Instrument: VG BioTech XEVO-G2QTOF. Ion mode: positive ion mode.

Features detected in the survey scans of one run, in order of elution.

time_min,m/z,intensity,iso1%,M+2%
13.84,184.983,3.0e2,-,-
13.84,97.968,4.9e2,-,-
13.85,145.929,3.6e2,-,-
13.86,186.961,4.6e2,-,-
13.86,117.940,2.8e2,-,-
13.86,164.947,3.0e2,-,-
13.86,142.964,4.0e2,-,-
13.86,146.931,3.0e2,-,-
13.87,97.971,2.8e2,-,-
13.88,107.951,3.1e2,-,-
13.88,136.952,4.3e2,-,-
13.88,128.947,4.0e2,-,-
13.89,145.927,2.9e2,-,-
13.89,142.960,5.1e2,-,-
13.89,139.960,4.4e2,-,-
13.90,128.957,3.3e2,-,-
13.90,164.946,3.9e2,-,-
13.90,100.931,3.5e2,-,-
13.91,258.883,3.0e2,-,-
13.92,117.937,3.0e2,-,-
13.93,182.983,7.2e2,-,-
13.93,145.930,3.3e2,-,-
13.94,142.961,5.2e2,-,-
13.94,164.949,3.2e2,-,-
13.94,142.956,3.4e2,-,-
13.94,107.951,3.4e2,-,-
13.95,163.936,5.1e2,-,-
13.95,136.952,5.3e2,-,-
13.96,146.932,4.3e2,-,-
13.97,139.962,4.6e2,-,-
13.97,184.986,3.6e2,-,-
13.97,100.930,2.8e2,-,-
13.98,143.957,4.8e2,-,-
13.98,97.968,4.6e2,-,-
13.99,186.955,6.0e2,-,-
13.99,139.961,5.4e2,-,-
14.00,142.964,4.7e2,-,-
14.02,97.968,4.7e2,-,-
14.02,142.966,3.5e2,-,-
14.04,143.961,6.2e2,-,-
14.04,184.983,2.8e2,-,-
14.05,163.938,6.3e2,-,-
14.05,145.929,4.1e2,-,-
14.05,186.957,6.8e2,-,-
14.06,142.961,4.6e2,-,-
14.06,128.952,6.7e2,-,-
14.06,186.951,4.9e2,-,-
14.07,164.946,3.2e2,-,-
14.07,143.958,5.0e2,-,-
14.08,97.966,4.0e2,-,-
14.08,159.961,3.4e2,-,-
14.08,142.965,3.2e2,-,-
14.08,139.964,4.2e2,-,-
14.09,145.927,4.0e2,-,-
14.10,142.960,4.3e2,-,-
14.11,117.933,4.8e2,-,-
14.11,139.961,3.4e2,-,-
14.11,164.945,2.9e2,-,-
14.12,182.988,5.0e2,18,-
14.14,186.976,2.9e2,-,-
14.14,142.963,3.0e2,-,-
14.15,186.950,3.9e2,-,-
14.15,145.929,4.0e2,-,-
14.15,146.934,3.6e2,-,-
14.15,159.974,3.5e2,-,-
14.15,136.955,3.0e2,-,-
14.16,145.955,2.9e2,16,-
14.17,136.948,2.8e2,-,-
14.17,143.959,4.9e2,-,-
14.19,136.952,5.0e2,-,-
14.20,143.957,3.6e2,-,-
14.20,182.984,7.1e2,-,-
14.20,164.945,3.1e2,-,-
14.21,117.934,5.8e2,-,-
14.22,142.958,3.8e2,-,-
14.22,97.968,3.7e2,-,-
14.23,143.959,5.8e2,-,-
14.24,164.949,2.9e2,-,-
14.25,143.957,5.2e2,-,-
14.26,142.962,4.3e2,-,-
14.26,139.963,4.2e2,-,-
14.27,107.951,4.1e2,-,-
14.27,142.959,3.7e2,-,-
14.28,117.932,4.0e2,-,-
14.28,136.951,2.9e2,-,-
14.29,146.937,4.0e2,-,-
14.29,142.960,4.0e2,-,-
14.31,139.962,3.5e2,-,-
14.31,159.970,4.6e2,-,-
14.32,117.934,5.0e2,-,-
14.32,159.968,4.5e2,-,-
14.32,136.951,3.6e2,-,-
14.34,145.930,4.5e2,-,-
14.34,89.940,3.1e2,-,-
14.34,184.986,2.9e2,-,-
14.34,182.982,5.8e2,15,-
14.35,159.966,6.0e2,-,-
14.36,107.950,4.2e2,-,-
14.37,145.929,4.1e2,-,-
14.37,159.967,5.8e2,11,-
14.39,145.926,3.7e2,-,-
14.40,143.960,5.1e2,-,-
14.41,117.936,5.0e2,-,-
14.41,96.961,3.1e2,-,-
14.42,159.967,5.0e2,-,-
14.43,143.961,3.5e2,-,-
14.43,145.930,4.8e2,-,-
14.44,143.958,4.8e2,-,-
14.45,117.933,5.3e2,-,-
14.45,97.968,3.4e2,-,-
14.45,182.982,5.7e2,-,-
14.45,142.960,3.5e2,-,-
14.47,163.937,7.3e2,-,-
14.47,128.954,5.8e2,-,-
14.47,159.964,4.5e2,-,-
14.47,139.963,2.9e2,-,-
14.47,136.955,3.4e2,-,-
14.48,159.967,7.1e2,-,-
14.48,113.963,7.2e2,-,-
14.49,143.958,4.6e2,-,-
14.50,159.971,3.1e2,-,-
14.50,145.928,5.0e2,-,-
14.51,163.938,5.1e2,-,-
14.51,186.961,5.2e2,-,-
14.52,186.952,6.3e2,-,-
14.52,130.970,4.6e2,-,-
14.52,117.935,5.3e2,-,-
14.52,136.953,3.0e2,-,-
14.52,182.984,5.9e2,12,-
14.53,97.968,4.1e2,-,-
14.53,139.959,3.1e2,-,-
14.56,146.935,3.5e2,-,-
14.58,184.985,2.9e2,-,-
14.58,143.956,3.3e2,-,-
14.60,159.968,4.9e2,-,-
14.60,156.964,3.0e2,-,-
14.61,182.985,5.3e2,-,-
14.61,107.950,4.0e2,-,-
14.61,142.959,3.7e2,-,-
14.61,159.972,3.7e2,-,-
14.62,186.953,6.8e2,-,-
14.62,143.959,5.4e2,-,-
14.63,142.963,2.9e2,-,-
14.63,163.944,4.2e2,-,-
14.63,113.965,5.1e2,-,-
14.64,182.985,5.3e2,-,-
14.64,159.971,5.9e2,-,-
14.64,184.987,3.1e2,-,-
14.65,97.969,3.1e2,-,-
14.66,97.966,3.1e2,-,-
14.66,118.938,4.9e2,-,-
14.66,142.960,2.8e2,-,-
14.67,139.959,3.3e2,-,-
14.68,159.966,4.9e2,-,-
14.68,163.944,2.8e2,-,-
14.68,107.951,3.8e2,-,-
14.70,182.987,4.3e2,-,-
14.70,159.962,5.2e2,-,-
14.72,139.964,3.6e2,-,-
14.72,142.961,3.1e2,-,-
14.73,146.933,3.0e2,-,-
14.73,145.929,4.8e2,-,-
14.74,163.940,6.6e2,-,-
14.74,146.939,2.8e2,-,-
14.75,97.971,3.2e2,-,-
14.75,163.942,5.4e2,-,-
14.75,107.950,3.8e2,-,-
14.76,159.970,4.3e2,-,-
14.77,182.987,3.9e2,-,-
14.77,184.986,3.0e2,-,-
14.77,97.967,3.8e2,-,-
14.77,136.952,3.1e2,-,-
14.78,117.934,5.3e2,-,-
14.79,143.959,4.5e2,-,-
14.79,139.962,3.4e2,-,-
14.81,182.983,2.8e2,-,-
14.83,107.952,3.4e2,-,-
14.83,182.985,4.1e2,-,-
14.85,107.950,3.9e2,-,-
14.86,117.932,3.5e2,-,-
14.86,113.965,6.2e2,-,-
14.86,182.986,5.0e2,-,-
14.86,96.961,4.4e2,-,-
14.88,182.991,3.1e2,-,-
14.88,159.966,3.9e2,-,-
14.88,145.927,3.9e2,-,-
14.88,97.968,3.8e2,-,-
14.89,182.983,4.3e2,-,-
14.89,107.951,3.4e2,-,-
14.90,142.961,3.7e2,-,-
14.92,96.961,2.9e2,-,-
14.92,159.972,2.9e2,-,-
14.93,139.964,3.5e2,-,-
14.93,143.957,4.7e2,-,-
14.94,159.967,4.4e2,-,-
14.94,142.961,3.8e2,-,-
14.98,97.969,3.8e2,-,-
14.98,117.939,3.5e2,-,-
14.99,118.947,3.3e2,-,-
